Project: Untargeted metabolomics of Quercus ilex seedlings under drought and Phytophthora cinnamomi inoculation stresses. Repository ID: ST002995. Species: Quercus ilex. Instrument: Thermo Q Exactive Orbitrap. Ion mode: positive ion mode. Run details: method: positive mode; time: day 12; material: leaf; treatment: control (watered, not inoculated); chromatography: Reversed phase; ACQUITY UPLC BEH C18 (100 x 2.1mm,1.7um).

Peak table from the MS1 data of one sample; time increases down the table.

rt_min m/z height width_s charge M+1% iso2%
7.26 429.2089 4.0e6 4 - - -
7.26 463.2165 3.7e6 4 - - -
7.26 715.2923 3.5e6 4 1 38 -
7.26 331.1745 2.3e6 4 - - -
7.26 711.2986 2.0e6 6 1 47 -
7.26 561.2298 1.8e6 4 - - -
7.26 546.3320 1.3e6 6 - - -
7.26 629.2558 1.2e6 3 - - -
7.26 260.0907 1.0e6 5 - - -
7.27 137.1322 6.0e6 5 1 12 -
7.27 317.1954 4.9e6 4 1 17 -
7.27 183.1376 4.9e6 5 1 12 -
7.27 533.1896 3.2e6 5 1 29 -
7.27 223.1299 3.0e6 3 - - -
7.27 449.2375 2.5e6 4 1 27 -
7.27 475.2003 2.4e6 4 2 49 -
7.27 244.0958 2.2e6 5 - - -
7.27 933.4286 1.6e6 3 - - -
7.27 553.2615 1.6e6 10 - - -
7.27 265.1042 1.4e6 5 - - -
7.27 502.1485 1.2e6 4 1 41 -
7.27 113.0594 1.1e6 8 - - -
7.27 165.1271 1.1e6 5 - - -
7.27 551.2456 1.1e6 5 - - -
7.27 331.1534 1.1e6 6 - - -
7.28 547.3444 5.2e6 9 1 27 -
7.28 293.1355 5.1e6 4 1 17 -
7.28 221.1532 3.9e6 4 - - -
7.28 343.2837 2.4e6 6 1 24 -
7.28 253.1430 2.3e6 5 - - -
7.28 399.2710 1.9e6 5 - - -
7.28 279.1564 1.5e6 4 - - -
7.28 271.1535 1.5e6 4 - - -
7.28 81.0697 1.3e6 6 - - -
7.28 243.1351 1.2e6 3 - - -
7.28 255.0900 1.2e6 4 - - -
7.28 235.1325 9.9e5 5 - - -
7.30 271.0848 6.5e6 4 - - -
7.30 127.1115 5.6e6 3 - - -
7.30 107.0853 4.3e6 5 - - -
7.30 235.0936 3.2e6 4 - - -
7.30 189.0907 2.0e6 5 - - -
7.30 135.0802 2.0e6 6 - - -
7.30 423.2346 1.8e6 4 - - -
7.30 361.2942 1.6e6 11 - - -
7.30 231.0963 1.5e6 4 - - -
7.30 395.2397 1.2e6 3 - - -
7.30 351.1409 1.1e6 6 - - -
7.30 545.2555 1.1e6 7 - - -
7.31 181.1220 6.4e6 5 1 10 -
7.31 533.2350 3.9e6 5 1 29 -
7.31 221.1143 3.9e6 3 - - -
7.31 105.0333 3.7e6 4 - - -
7.31 575.2459 2.4e6 3 1 34 -
7.31 237.1482 2.0e6 4 - - -
7.31 291.0534 1.6e6 4 - - -
7.31 605.2558 1.6e6 5 1 35 -
7.31 389.1799 1.1e6 4 - - -
7.31 259.1300 1.1e6 3 - - -
7.32 311.1484 9.4e6 6 1 16 -
7.32 510.2690 7.8e6 4 1 31 -
7.32 224.1277 7.6e6 4 - - -
7.32 540.2801 7.4e6 4 1 29 -
7.32 543.2403 4.4e6 5 1 29 -
7.32 575.2817 3.0e6 5 1 28 -
7.32 475.2317 2.7e6 4 - - -
7.32 493.2423 2.0e6 5 - - -
7.32 85.0646 1.7e6 4 - - -
7.32 281.1036 1.7e6 3 - - -
7.32 511.2527 1.6e6 5 1 27 -
7.32 487.2151 1.5e6 3 - - -
7.32 266.0983 1.2e6 4 - - -
7.34 137.0594 2.5e6 4 - - -
7.34 679.3290 2.2e6 3 1 35 -
7.34 239.2001 1.9e6 4 - - -
7.34 252.1574 1.6e6 5 - - -
7.34 657.3469 1.5e6 3 - - -
7.34 230.1747 1.4e6 3 - - -
7.34 505.2424 1.3e6 3 - - -
7.34 279.1927 9.9e5 5 - - -
7.35 327.1586 7.7e6 3 1 20 59
7.35 362.1956 5.9e6 4 - - -
7.35 345.1691 4.8e6 4 1 25 -
7.35 441.2451 1.3e6 7 1 27 -
7.35 529.2037 1.2e6 4 - - -
7.35 212.1641 1.1e6 3 - - -
7.35 729.3082 1.1e6 4 - - -
7.36 357.2606 1.9e6 5 - - -
7.36 644.9505 1.6e6 3 2 71 -
7.36 513.2668 1.2e6 5 - - -
7.36 315.1797 1.0e6 5 - - -
7.38 697.3031 2.1e6 5 1 38 -
7.38 555.2770 1.6e6 12 - - -
7.38 555.2407 1.1e6 4 - - -
7.38 258.0932 1.0e6 4 - - -
7.39 547.2506 6.9e6 4 1 29 -
7.39 517.2402 6.7e6 4 1 28 -
7.39 494.2589 3.7e6 4 1 49 -
7.39 237.1844 2.0e6 5 - - -
7.39 325.1617 1.3e6 3 - - -
7.39 285.1692 1.2e6 3 - - -
7.39 517.2609 1.1e6 4 - - -
7.41 483.2193 3.9e6 4 1 26 -
7.41 221.1144 2.8e6 3 - - -
7.41 478.2641 2.2e6 4 1 28 -
7.41 477.2465 2.0e6 4 - - -
7.41 129.0543 2.0e6 6 - - -
7.41 512.2849 1.4e6 3 - - -
7.42 255.0900 6.8e6 4 - - -
7.42 637.1543 1.8e6 4 1 33 -
7.42 277.1770 1.5e6 7 - - -
7.42 527.2457 1.4e6 7 1 26 -
7.42 659.1359 1.4e6 4 - - -
7.43 513.2299 9.2e6 4 1 25 -
7.43 615.2063 3.9e6 4 1 34 -
7.43 457.2036 3.6e6 4 - - -
7.43 637.1881 3.4e6 4 1 37 -
7.43 577.2246 2.6e6 4 1 30 -
7.43 223.1688 1.7e6 4 - - -
7.43 533.1896 1.3e6 3 - - -
7.43 339.1773 1.2e6 3 - - -
7.43 508.2747 1.0e6 3 - - -
7.43 245.1508 1.0e6 3 - - -
7.45 251.1613 5.6e6 4 1 15 -
7.45 443.2244 5.5e6 4 - - -
7.45 213.1457 4.7e6 4 - - -
7.45 499.2504 2.7e6 5 1 27 -
7.45 193.1584 2.5e6 4 - - -
7.45 211.1689 2.4e6 5 1 14 -
7.45 175.1478 1.5e6 4 - - -
7.45 525.3624 1.4e6 6 - - -
7.45 279.1926 1.3e6 4 - - -
7.45 246.2060 1.1e6 3 - - -
7.45 480.2799 9.9e5 7 1 29 -
7.46 231.1351 3.5e6 5 1 14 -
7.46 653.2194 1.8e6 4 1 35 -
7.46 225.1481 1.4e6 7 - - -
7.46 667.1985 1.1e6 3 - - -
7.46 645.2166 1.1e6 3 - - -
7.46 337.1616 1.0e6 5 - - -
7.46 375.2134 1.0e6 4 - - -
7.46 173.1322 9.9e5 5 - - -
7.47 439.1931 3.6e6 4 1 22 -
7.49 177.1634 3.5e6 4 - - -
7.49 701.4926 3.0e6 4 2 76 -
7.49 195.1741 2.0e6 4 - - -
7.49 216.1955 1.7e6 3 - - -
7.49 238.1772 1.6e6 3 - - -
7.49 690.5016 1.5e6 4 2 84 -
7.49 679.5106 1.2e6 4 2 94 -
7.50 123.1166 9.1e6 5 1 9 -
7.50 348.2011 4.9e6 3 1 19 -
7.50 313.1640 4.2e6 4 1 16 -
7.50 151.1114 3.9e6 5 1 12 -
7.50 415.1268 2.4e6 3 - - -
7.50 249.1093 2.4e6 3 - - -
7.50 485.2352 2.3e6 7 1 25 -
7.50 683.3239 2.1e6 2 - - -
7.50 331.1745 1.9e6 7 - - -
7.50 531.2192 1.3e6 4 - - -
7.52 487.2142 6.1e6 6 1 23 6
7.52 507.2204 1.4e6 4 - - -
7.52 482.2588 1.3e6 6 1 21 -
7.53 547.2144 4.6e6 4 - - -
7.53 231.0988 3.3e6 7 1 13 -
7.53 536.2700 1.9e6 3 - - -
7.54 188.2006 4.7e6 4 - - -
7.54 439.2295 2.9e6 5 1 24 -
7.54 501.2305 1.5e6 6 1 28 -
7.56 325.1617 4.6e6 3 - - -
7.56 533.1896 3.6e6 4 1 22 -
7.56 285.1692 2.7e6 3 - - -
7.56 541.2979 2.5e6 7 1 37 -
7.56 129.0543 2.0e6 7 - - -
7.56 295.1020 2.0e6 5 - - -
7.56 485.2009 1.8e6 4 - - -
7.56 269.1743 1.5e6 5 - - -
7.56 507.1831 1.4e6 4 - - -
7.56 535.2506 1.3e6 4 - - -
7.56 115.0388 1.0e6 6 - - -
7.57 177.0543 9.9e6 3 1 10 -
7.57 149.0231 7.5e6 3 - - -
7.57 223.0962 6.6e6 3 - - -
7.57 137.1323 6.2e6 7 1 11 -
7.57 545.3287 3.3e6 4 1 31 -
7.57 609.2874 2.7e6 3 1 31 -
7.57 531.2768 2.5e6 5 1 29 -
7.57 291.0384 2.0e6 3 - - -
7.57 163.0387 1.8e6 3 - - -
7.57 381.2605 1.7e6 53 1 22 -
7.57 181.0492 1.7e6 3 - - -
7.57 468.2108 1.2e6 3 - - -
7.57 487.1937 1.1e6 3 - - -
7.57 229.0832 1.0e6 3 - - -
7.58 709.2821 3.4e6 5 1 39 -
7.58 515.2838 1.9e6 4 1 29 -
7.58 361.2343 1.6e6 5 - - -
7.58 127.1115 1.1e6 7 - - -
7.60 527.2455 4.6e6 5 1 28 -
7.60 307.2627 3.7e6 5 1 21 -
7.60 253.1794 3.3e6 4 1 17 -
7.60 758.0346 3.3e6 4 2 82 -
7.60 153.1271 2.6e6 6 - - -
7.60 361.2943 1.9e6 6 - - -
7.60 289.2522 1.8e6 4 - - -
7.60 325.2733 1.8e6 5 1 24 -
7.60 341.2659 1.7e6 9 - - -
7.60 288.2166 1.6e6 7 - - -
7.60 736.0528 1.4e6 4 2 79 -
7.60 747.0437 1.3e6 4 2 83 -
7.60 497.2010 1.1e6 3 - - -
7.60 316.2478 1.0e6 4 - - -
7.61 547.2142 5.8e6 4 1 28 -
7.61 193.1585 5.3e6 4 1 13 -
7.61 233.1508 4.2e6 3 - - -
7.61 235.1689 4.0e6 4 1 17 -
7.61 334.2219 3.1e6 4 - - -
7.61 267.1951 2.4e6 3 - - -
7.61 129.0543 1.9e6 112 - - -
7.61 401.1476 1.6e6 4 - - -
7.61 519.1832 1.1e6 4 1 25 -
7.62 203.1792 7.6e6 4 1 16 -
7.62 423.2346 3.8e6 4 1 27 -
7.62 515.2247 3.4e6 3 - - -
7.62 545.2350 2.8e6 3 1 31 -
7.62 235.1300 2.3e6 4 - - -
7.62 239.2001 1.7e6 4 - - -
7.62 510.2691 1.2e6 3 - - -
7.64 221.1145 7.6e6 4 - - -
7.64 181.1220 7.6e6 4 1 11 -
7.64 199.1326 5.1e6 4 - - -
7.64 221.1896 2.8e6 5 - - -
7.64 279.1927 2.4e6 6 - - -
7.64 147.1166 1.5e6 5 - - -
7.65 439.2295 6.5e6 3 1 22 -
7.65 639.2977 4.8e6 4 1 34 -
7.65 201.1635 3.3e6 4 1 14 -
7.65 219.1740 3.3e6 5 1 15 -
7.65 617.3156 1.7e6 3 - - -
7.65 328.1350 1.6e6 4 - - -
7.65 353.1566 1.5e6 4 - - -
7.65 213.1483 1.5e6 3 - - -
7.65 634.3427 1.4e6 3 - - -
7.65 439.1935 1.3e6 5 - - -
7.67 575.2817 5.6e6 4 1 30 -
7.67 553.2996 1.6e6 4 1 32 -
7.67 535.2892 1.1e6 3 - - -
7.68 491.2244 6.5e6 4 1 27 -
7.68 263.1638 5.4e6 3 1 18 -
7.68 177.1634 2.6e6 4 - - -
7.68 213.1845 1.6e6 4 - - -
7.68 413.2139 1.2e6 10 - - -
7.68 447.2195 1.1e6 5 - - -
7.68 486.2689 1.1e6 3 - - -
7.68 469.2422 1.0e6 3 - - -
7.69 545.3286 2.6e6 4 - - -
7.69 195.1741 2.5e6 4 - - -
7.69 814.5767 2.1e6 5 2 92 -
7.69 443.2244 1.7e6 4 - - -
7.69 523.3467 1.1e6 4 - - -
7.71 125.9860 7.2e6 34 - - -
7.71 180.1355 7.0e6 4 - - -
7.71 421.2189 1.6e6 4 - - -
7.71 249.1456 1.2e6 4 - - -
7.72 249.1093 1.3e6 4 - - -
7.73 485.2349 7.1e6 4 1 23 -
7.73 480.2795 3.1e6 3 - - -
7.73 307.2627 2.2e6 5 1 21 -
7.73 137.1323 1.9e6 4 - - -
7.75 361.2343 2.0e6 7 - - -
7.76 233.1507 3.3e6 5 1 16 -
7.76 175.1478 2.0e6 5 - - -
7.76 501.2659 1.6e6 4 1 27 -
7.77 541.2246 4.0e6 3 - - -
7.77 459.2192 1.9e6 4 - - -
7.77 353.1567 1.1e6 4 - - -
7.79 279.1926 4.8e6 7 1 15 -
7.79 203.1791 3.8e6 5 1 18 -
7.79 423.2345 3.1e6 4 1 22 -
7.79 521.2712 3.1e6 7 1 31 -
7.79 221.1896 2.1e6 7 1 16 -
7.79 549.2297 1.4e6 5 1 29 -
7.79 701.1467 9.9e5 4 1 39 -
7.80 327.2888 3.8e6 5 1 20 -
7.80 345.2994 2.5e6 6 1 18 -
7.80 309.2783 2.1e6 5 1 24 -
7.80 595.2716 1.7e6 3 - - -
7.82 363.3098 5.7e6 6 1 22 -
7.82 291.2678 4.2e6 5 1 21 -
7.82 545.3287 2.0e6 5 - - -
7.83 535.2505 7.0e6 11 1 28 -
7.83 579.2401 1.2e6 3 - - -
7.84 182.0232 1.6e6 214 - - -
7.84 268.1879 1.2e6 3 - - -
7.86 339.1773 5.0e6 3 1 17 -
7.86 361.2343 2.6e6 7 1 22 -
7.86 543.3131 1.5e6 4 1 32 -
7.86 473.2350 1.5e6 5 - - -
7.86 377.2290 1.3e6 4 - - -
7.87 165.1271 5.7e6 3 - - -
7.87 257.1742 5.5e6 4 1 15 -
7.87 243.1587 4.6e6 3 - - -
7.87 147.1166 3.5e6 4 - - -
7.87 229.1431 2.9e6 4 - - -
7.87 246.1696 2.6e6 4 - - -
7.87 231.1351 2.3e6 4 - - -
7.87 227.1038 2.0e6 4 - - -
7.87 197.1534 1.6e6 4 - - -
7.87 225.1482 1.6e6 4 - - -
7.87 299.1162 1.4e6 4 - - -
7.87 211.1327 1.1e6 4 - - -
7.88 235.1664 2.9e6 4 - - -
7.88 533.2351 2.5e6 3 1 30 -
7.88 195.1741 1.8e6 4 - - -
7.88 421.2190 1.0e6 10 1 29 -
7.88 565.2609 1.0e6 7 - - -
7.90 226.1798 8.8e6 4 1 14 -
7.90 529.3337 4.3e6 4 1 30 -
7.90 195.1378 3.5e6 4 1 12 -
7.90 235.1300 3.3e6 5 1 13 -
7.91 625.3186 7.4e6 4 1 35 8
7.91 229.1795 4.6e6 4 1 13 -
7.91 351.2136 4.0e6 4 1 21 -
7.91 522.2903 3.8e6 4 1 26 -
7.91 251.1613 3.8e6 4 - - -
7.91 620.3632 2.1e6 4 1 33 -
7.91 415.1955 2.0e6 5 1 21 -
7.91 513.2685 1.9e6 4 1 28 -
7.91 549.2296 1.8e6 4 1 22 -
7.91 543.2195 1.7e6 5 1 21 -
7.91 335.1331 1.7e6 5 - - -
7.91 433.2061 1.7e6 5 1 21 -
7.91 145.0857 1.5e6 5 - - -
7.91 272.1088 1.5e6 5 2 26 -
7.91 349.1488 1.4e6 5 - - -
7.91 227.1638 1.3e6 9 - - -
7.91 397.1848 1.1e6 6 - - -
7.92 321.1454 1.9e6 5 2 40 -
7.92 429.2816 1.1e6 3 - - -
7.94 359.0755 2.5e6 4 - - -
7.94 541.2976 2.3e6 4 1 34 -
7.94 381.0574 2.0e6 3 - - -
7.94 293.2106 1.7e6 7 1 21 -
7.94 530.2952 1.0e6 9 1 21 -
7.95 315.1926 2.1e6 4 1 21 -
7.97 228.1955 8.3e6 4 1 15 -
7.97 547.2505 4.9e6 3 1 28 -
7.97 313.1406 4.6e6 3 - - -
7.97 211.1689 1.3e6 7 - - -
7.98 517.2400 8.4e6 4 1 27 -
7.98 250.1773 3.8e6 4 - - -
7.98 673.3912 1.9e6 4 1 35 -
7.98 247.1300 1.2e6 5 - - -
7.98 453.3352 1.0e6 2 - - -
7.99 249.1457 3.6e6 4 1 13 -
8.01 277.1770 6.2e6 3 1 15 -
8.01 237.1457 3.9e6 4 - - -
8.01 363.2500 3.4e6 7 1 19 -
8.01 255.1950 2.5e6 3 - - -
8.01 179.1427 1.7e6 3 - - -
8.01 559.2869 1.4e6 4 1 34 -
8.01 549.2661 1.4e6 3 - - -
8.01 139.0543 1.4e6 174 - - -
8.01 197.1534 1.3e6 5 - - -
8.02 233.1508 4.5e6 4 1 13 -
8.02 203.1792 3.2e6 5 - - -
8.02 309.2783 2.0e6 6 1 20 -
8.02 221.1896 1.8e6 5 - - -
8.02 423.2346 1.8e6 6 1 21 -
8.02 279.1926 1.5e6 10 1 15 -
8.02 537.2661 1.1e6 14 1 31 -
8.03 193.1585 5.7e6 4 1 15 -
8.03 519.2559 2.3e6 3 1 29 -
8.06 311.1484 2.9e6 9 1 19 -
8.06 291.2678 2.4e6 8 1 19 -
8.06 269.1218 1.6e6 4 2 24 -
8.06 329.1589 1.4e6 8 - - -
8.06 516.3159 1.3e6 5 1 26 -
8.07 239.1249 1.5e6 4 - - -
8.07 149.9971 1.2e6 191 - - -
8.09 255.1950 4.2e6 4 1 17 -
8.09 539.2818 2.6e6 6 1 25 -
8.09 237.1845 2.2e6 4 - - -
8.09 783.1907 2.0e6 6 1 39 13
8.09 805.1726 1.7e6 7 1 50 -
8.09 272.2216 1.0e6 3 - - -
8.10 531.3495 4.9e6 6 1 27 -
8.10 235.1663 2.1e6 8 - - -
8.10 327.2888 1.8e6 5 1 22 -
8.10 291.1950 1.5e6 4 - - -
8.10 423.1980 1.3e6 4 - - -
8.10 327.1584 1.2e6 4 - - -
8.10 461.2501 1.2e6 5 - - -
8.10 177.1634 1.1e6 8 - - -
8.10 195.1740 1.1e6 4 - - -
8.10 313.1769 1.0e6 4 - - -
8.12 383.2761 8.9e6 4 1 20 -
8.12 695.3026 2.9e6 5 1 40 14
8.12 307.2626 2.2e6 4 - - -
8.13 673.3910 1.8e6 5 - - -
